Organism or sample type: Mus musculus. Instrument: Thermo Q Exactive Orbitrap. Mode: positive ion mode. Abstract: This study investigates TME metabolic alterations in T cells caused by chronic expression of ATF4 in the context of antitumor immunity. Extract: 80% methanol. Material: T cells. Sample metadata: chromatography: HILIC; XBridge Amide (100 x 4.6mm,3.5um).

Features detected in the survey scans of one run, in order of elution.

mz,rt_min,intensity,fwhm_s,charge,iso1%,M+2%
522.987,14.13,3.4e4,14,-,-,-
270.254,14.13,3.1e4,34,-,-,-
104.053,14.13,2.3e4,17,-,-,-
138.938,14.13,2.2e4,22,-,-,-
89.107,14.16,5.5e5,80,-,-,-
165.113,14.16,3.6e4,140,-,-,-
214.118,14.16,3.5e4,170,-,-,-
166.052,14.16,3.2e4,44,-,-,-
161.071,14.16,2.3e4,14,-,-,-
173.165,14.19,1.8e5,38,-,-,-
158.117,14.19,6.3e4,577,-,-,-
154.122,14.19,2.7e4,184,-,-,-
684.253,14.19,2.6e4,12,-,-,-
184.133,14.19,2.2e4,67,-,-,-
161.111,14.19,2.1e4,21,-,-,-
198.711,14.22,1.2e5,24,-,-,-
148.097,14.22,8.0e4,510,-,-,-
215.139,14.22,7.8e4,432,-,-,-
184.108,14.22,6.3e4,235,-,-,-
279.254,14.22,3.2e4,126,-,-,-
166.093,14.22,3.2e4,48,-,-,-
83.063,14.22,2.8e4,10,-,-,-
174.132,14.22,2.1e4,32,-,-,-
132.119,14.24,8.7e4,34,-,-,-
190.144,14.24,2.6e4,129,-,-,-
119.083,14.27,4.7e4,397,-,-,-
177.102,14.27,2.3e4,77,-,-,-
143.154,14.27,2.3e4,14,-,-,-
194.092,14.27,2.0e4,41,-,-,-
132.097,14.30,4.0e5,73,-,-,-
176.139,14.30,5.9e4,124,-,-,-
146.159,14.30,4.7e4,50,-,-,-
153.064,14.30,2.3e4,60,-,-,-
82.945,14.33,2.0e4,21,-,-,-
132.097,14.39,3.8e5,63,-,-,-
545.980,14.39,2.2e5,31,-,-,-
567.962,14.39,6.6e4,31,-,-,-
120.102,14.39,2.2e4,15,-,-,-
228.170,14.39,2.0e4,32,-,-,-
562.992,14.42,5.1e4,29,-,-,-
541.024,14.47,2.0e5,31,1,17,-
133.099,14.47,1.6e5,97,-,-,-
147.076,14.47,8.0e4,479,-,-,-
583.936,14.47,4.6e4,29,-,-,-
605.917,14.47,4.0e4,19,-,-,-
276.134,14.47,3.5e4,308,-,-,-
586.993,14.47,3.0e4,17,-,-,-
148.087,14.47,2.8e4,29,-,-,-
226.210,14.47,2.1e4,43,-,-,-
104.053,14.47,2.0e4,55,-,-,-
118.082,14.50,8.8e4,19,-,-,-
561.953,14.50,7.1e4,22,-,-,-
581.003,14.50,2.4e4,20,-,-,-
137.065,14.50,2.4e4,104,-,-,-
153.066,14.50,2.3e4,34,-,-,-
70.065,14.53,1.6e5,606,-,-,-
198.209,14.56,4.6e5,51,-,-,-
88.076,14.56,4.2e5,117,-,-,-
229.202,14.56,2.4e4,38,-,-,-
132.085,14.59,1.1e5,43,-,-,-
118.091,14.59,1.0e5,428,-,-,-
83.063,14.59,3.3e4,34,-,-,-
118.072,14.59,2.6e4,50,-,-,-
215.223,14.61,3.1e4,235,-,-,-
132.113,14.64,6.5e4,9,-,-,-
166.053,14.67,2.0e4,22,-,-,-
159.076,14.70,2.4e4,43,-,-,-
166.093,14.73,3.5e4,38,-,-,-
189.123,14.76,1.6e5,486,-,-,-
262.907,14.76,2.6e4,48,-,-,-
136.062,14.79,4.1e5,512,-,-,-
146.171,14.79,5.4e4,84,-,-,-
180.102,14.79,2.3e4,51,-,-,-
192.102,14.79,2.2e4,119,-,-,-
226.930,14.79,2.2e4,17,-,-,-
191.118,14.79,2.0e4,43,-,-,-
120.065,14.81,4.2e5,400,-,-,-
225.207,14.81,1.4e5,163,-,-,-
163.086,14.81,2.3e4,92,-,-,-
166.080,14.84,3.8e4,27,-,-,-
132.142,14.84,3.8e4,38,-,-,-
180.904,14.87,1.0e5,192,-,-,-
118.083,14.87,1.0e5,29,-,-,-
238.862,14.87,2.2e4,60,-,-,-
152.082,14.87,2.2e4,68,-,-,-
130.142,14.87,2.0e4,36,-,-,-
120.081,14.90,4.3e5,429,-,-,-
132.119,14.90,1.0e5,31,-,-,-
154.044,14.90,2.3e4,20,-,-,-
186.124,14.90,2.1e4,14,-,-,-
175.119,14.90,2.0e4,22,-,-,-
200.103,14.93,6.3e4,384,-,-,-
212.164,14.93,2.6e4,58,-,-,-
98.060,14.93,2.0e4,27,-,-,-
133.079,14.96,4.8e4,111,-,-,-
166.093,14.96,3.5e4,34,-,-,-
200.894,14.96,2.5e4,136,-,-,-
229.118,14.96,2.4e4,36,-,-,-
132.081,14.98,3.9e4,63,-,-,-
61.048,14.98,2.0e4,36,-,-,-
118.082,15.04,8.7e4,36,-,-,-
96.922,15.04,8.0e4,257,-,-,-
146.159,15.04,5.0e4,32,-,-,-
183.124,15.04,3.4e4,152,-,-,-
147.055,15.07,2.2e4,34,-,-,-
132.085,15.10,9.9e4,15,-,-,-
243.143,15.10,3.9e4,17,-,-,-
152.888,15.10,2.3e4,15,-,-,-
163.112,15.10,2.3e4,60,-,-,-
132.111,15.13,9.0e4,48,-,-,-
123.100,15.16,2.6e4,172,-,-,-
132.077,15.16,2.6e4,37,-,-,-
484.276,15.18,6.7e4,19,-,-,-
146.160,15.18,4.9e4,24,-,-,-
214.191,15.18,3.8e4,48,-,-,-
210.123,15.18,2.7e4,60,-,-,-
242.642,15.21,1.1e5,15,-,-,-
144.982,15.21,3.3e4,163,-,-,-
396.413,15.21,3.2e4,97,-,-,-
201.160,15.21,2.2e4,94,-,-,-
211.191,15.27,3.4e4,138,-,-,-
175.119,15.27,2.0e4,20,-,-,-
132.108,15.30,4.1e5,7,1,6,-
226.118,15.30,1.1e5,558,-,-,-
186.149,15.30,1.1e5,558,-,-,-
146.171,15.30,4.7e4,39,-,-,-
110.096,15.30,3.4e4,186,-,-,-
85.076,15.30,2.8e4,213,-,-,-
118.094,15.30,2.6e4,118,-,-,-
168.113,15.30,2.1e4,34,-,-,-
229.118,15.30,2.1e4,15,-,-,-
156.077,15.33,1.9e5,519,-,-,-
133.107,15.33,1.1e5,26,-,-,-
431.387,15.33,4.7e4,55,-,-,-
231.218,15.33,2.8e4,85,-,-,-
98.919,15.33,2.5e4,70,-,-,-
146.173,15.33,2.4e4,20,-,-,-
269.107,15.33,2.1e4,27,-,-,-
144.149,15.33,2.0e4,36,-,-,-
227.175,15.33,2.0e4,17,-,-,-
132.119,15.35,8.3e4,32,-,-,-
156.065,15.35,2.4e4,126,-,-,-
153.066,15.44,2.7e4,27,-,-,-
154.044,15.44,2.2e4,46,-,-,-
399.144,15.47,2.2e5,22,1,17,-
133.099,15.47,1.9e5,104,-,-,-
98.060,15.47,2.0e4,15,-,-,-
156.042,15.50,1.5e5,73,-,-,-
170.057,15.52,1.4e5,87,-,-,-
157.163,15.52,1.1e5,9,-,-,-
236.139,15.52,3.6e4,19,-,-,-
132.124,15.52,3.2e4,32,-,-,-
229.202,15.52,2.6e4,39,-,-,-
136.914,15.52,2.1e4,99,-,-,-
76.039,15.55,2.8e5,367,-,-,-
80.049,15.55,2.2e5,383,-,-,-
203.150,15.55,7.5e4,49,-,-,-
158.922,15.58,1.3e5,336,-,-,-
118.082,15.58,9.0e4,36,-,-,-
166.080,15.58,2.9e4,15,-,-,-
118.090,15.61,8.1e4,53,-,-,-
166.093,15.64,3.4e4,15,-,-,-
129.074,15.64,2.6e4,172,-,-,-
286.248,15.67,2.9e4,117,-,-,-
216.880,15.67,2.6e4,83,-,-,-
132.097,15.69,3.7e5,68,-,-,-
146.129,15.72,3.5e4,186,-,-,-
186.087,15.72,2.3e4,121,-,-,-
142.026,15.72,2.2e4,44,-,-,-
157.163,15.75,2.1e5,17,-,-,-
157.158,15.75,4.4e4,36,-,-,-
187.108,15.78,3.8e4,266,-,-,-
157.183,15.78,3.7e4,59,-,-,-
157.156,15.78,2.6e4,39,-,-,-
156.081,15.78,2.3e4,29,-,-,-
166.093,15.81,3.6e4,14,-,-,-
148.087,15.81,2.5e4,44,-,-,-
121.974,15.81,2.1e4,19,-,-,-
157.180,15.84,5.4e4,61,-,-,-
157.147,15.84,4.6e4,56,-,-,-
197.092,15.84,3.1e4,36,-,-,-
157.185,15.84,2.8e4,19,-,-,-
180.102,15.84,2.5e4,70,-,-,-
175.119,15.84,2.1e4,15,-,-,-
141.147,15.84,2.1e4,14,-,-,-
168.092,15.84,2.1e4,36,-,-,-
349.309,15.86,1.9e5,34,1,20,31
121.084,15.86,4.9e4,379,-,-,-
274.249,15.86,3.7e4,48,-,-,-
240.134,15.86,2.2e4,24,-,-,-
110.071,15.89,2.5e4,29,-,-,-
83.063,15.92,2.4e4,7,-,-,-
154.061,15.92,2.0e4,25,-,-,-
157.177,15.95,2.1e5,61,-,-,-
140.143,15.95,1.9e5,61,-,-,-
203.139,15.95,9.8e4,507,-,-,-
251.200,15.95,6.0e4,46,-,-,-
281.233,15.95,4.3e4,48,-,-,-
132.124,15.95,4.0e4,5,-,-,-
193.097,15.95,2.3e4,37,-,-,-
